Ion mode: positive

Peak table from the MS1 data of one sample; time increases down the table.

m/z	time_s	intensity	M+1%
145.933	280	1.5e1	-
609.187	280	3.3e1	-
229.983	280	9.1e0	-
100.509	282	1.1e1	-
111.982	283	1.5e1	-
557.166	283	1.7e1	-
316.052	283	1.7e1	-
655.191	284	4.7e1	-
626.185	285	1.0e1	-
171.997	285	1.0e1	-
112.962	285	1.1e1	-
595.173	286	4.3e1	-
479.124	286	4.2e1	-
102.014	286	9.3e0	-
110.020	286	1.2e1	-
114.974	286	1.0e1	-
128.955	287	5.2e1	-
186.959	287	3.2e1	-
158.007	287	2.7e1	-
115.966	287	1.3e1	-
172.002	287	1.0e1	-
498.266	288	1.6e1	-
112.018	288	2.0e1	-
111.986	288	1.9e1	-
169.984	288	1.5e1	-
159.969	288	1.0e1	-
130.010	289	1.1e1	-
102.018	289	9.1e0	-
375.012	290	3.7e1	-
500.269	290	2.1e1	-
758.358	290	1.4e1	-
823.213	291	4.2e1	-
827.686	291	3.0e1	80
857.146	291	2.5e1	-
165.057	291	2.1e1	-
851.276	291	1.1e1	-
428.077	291	2.7e1	-
1626.359	291	2.3e1	-
1656.361	291	1.2e1	-
775.229	292	5.0e1	-
813.183	292	3.4e1	-
829.163	292	1.1e1	-
826.150	292	2.9e1	-
1263.354	292	2.1e1	-
1543.449	292	1.5e1	-
797.676	293	3.8e1	-
793.202	293	3.7e1	-
186.964	293	3.0e1	-
770.216	293	2.9e1	-
827.154	293	2.7e1	-
414.074	293	2.1e1	-
648.088	293	3.1e1	-
785.208	293	1.8e1	-
386.140	294	1.8e1	-
141.963	295	3.6e1	-
102.019	295	1.2e1	-
641.202	295	1.3e1	-
596.175	295	1.3e1	-
100.511	296	1.4e1	-
145.935	296	1.2e1	-
516.162	297	4.9e1	-
115.968	297	1.5e1	-
713.259	297	1.1e1	-
579.181	297	2.1e1	-
517.174	297	1.7e1	-
143.963	297	1.1e1	-
130.009	298	1.4e1	-
582.169	298	1.0e1	-
112.017	298	1.7e1	-
355.125	299	1.9e1	-
117.939	299	1.2e1	-
182.194	299	5.1e1	-
671.193	299	4.5e1	-
155.001	299	1.6e1	-
624.289	300	1.5e1	-
111.992	300	1.5e1	-
169.984	301	1.9e1	-
110.019	301	1.9e1	-
114.972	301	1.0e1	-
171.999	302	1.9e1	-
169.980	302	1.7e1	-
209.161	302	3.2e1	-
596.296	302	9.4e0	-
701.187	303	1.7e1	-
655.194	303	3.3e1	-
493.148	303	1.8e1	-
706.293	303	9.1e0	-
158.007	304	2.6e1	-
112.016	306	2.0e1	-
111.990	306	1.9e1	-
177.059	306	1.7e1	-
114.975	306	1.5e1	-
110.020	306	1.4e1	-
510.149	306	1.0e1	-
569.196	307	4.8e1	-
111.986	308	1.9e1	-
552.275	308	1.4e1	-
191.153	308	9.1e0	-
112.020	308	1.7e1	-
802.223	309	4.5e1	-
115.970	309	1.6e1	-
594.276	310	2.0e1	-
799.169	310	1.3e1	-
139.987	310	1.1e1	-
186.962	310	3.3e1	-
145.933	310	1.4e1	-
639.195	311	3.0e1	-
503.198	312	2.1e1	-
130.010	312	1.4e1	-
110.022	313	1.8e1	-
123.048	314	1.6e1	-
801.248	314	1.0e1	-
105.035	315	1.8e1	-
289.013	315	1.4e1	-
115.965	315	1.1e1	-
158.007	315	2.4e1	-
892.199	316	1.3e1	-
401.157	317	1.4e1	-
593.075	317	2.3e1	-
988.292	318	4.7e1	-
525.134	318	3.8e1	-
633.098	318	2.4e1	-
508.136	318	1.3e1	-
757.202	318	2.7e1	-
111.985	318	2.5e1	-
522.257	318	2.3e1	-
469.046	318	1.6e1	-
186.964	319	3.9e1	-
469.057	319	1.5e1	27
159.975	319	1.1e1	-
143.963	319	1.0e1	-
830.190	320	1.2e1	-
845.224	320	3.5e1	-
115.965	320	1.4e1	-
133.104	321	1.1e1	-
141.962	321	2.9e1	-
266.066	321	1.1e1	-
112.967	322	1.7e1	-
801.244	322	1.3e1	-
149.137	322	1.2e1	-
169.981	322	1.6e1	-
158.006	324	2.7e1	-
159.970	325	1.6e1	-
145.932	325	1.2e1	-
775.215	326	2.2e1	-
186.962	327	4.1e1	-
159.966	327	1.4e1	-
741.219	329	1.4e1	-
175.152	329	1.7e1	-
115.972	329	1.5e1	-
145.935	329	1.2e1	-
211.094	329	1.0e1	-
130.013	330	1.4e1	-
171.999	330	1.7e1	-
830.215	330	1.6e1	-
742.191	330	9.1e0	-
331.089	331	4.1e1	-
759.225	332	4.3e1	-
672.204	332	1.2e1	-
772.209	332	9.1e0	-
111.989	333	1.6e1	-
491.131	333	1.2e1	-
801.239	334	4.7e1	-
557.169	334	4.4e1	-
597.181	334	9.4e0	-
115.966	337	1.5e1	-
141.962	337	3.7e1	-
169.987	337	1.4e1	-
660.207	338	4.5e1	-
112.960	338	1.1e1	-
599.317	339	2.2e1	-
186.959	339	4.1e1	-
145.935	340	1.6e1	-
419.157	341	2.3e1	-
659.186	341	2.2e1	-
171.996	341	1.7e1	-
130.011	341	1.4e1	-
711.227	342	1.2e1	-
141.964	343	3.2e1	-
156.970	344	1.1e1	-
182.965	345	1.1e1	-
285.175	346	1.6e1	-
413.054	346	1.0e1	-
213.156	346	3.7e1	-
139.990	346	1.2e1	-
158.009	348	2.2e1	-
433.254	348	1.3e1	-
115.970	348	1.2e1	-
580.143	349	2.3e1	-
117.937	349	1.0e1	-
219.109	350	2.4e1	-
172.003	350	1.3e1	-
141.962	351	4.7e1	-
171.997	351	1.5e1	-
177.056	351	1.4e1	-
165.026	352	1.6e1	-
154.997	352	1.8e1	-
111.987	353	2.1e1	-
139.039	354	4.4e1	-
237.964	354	4.1e1	-
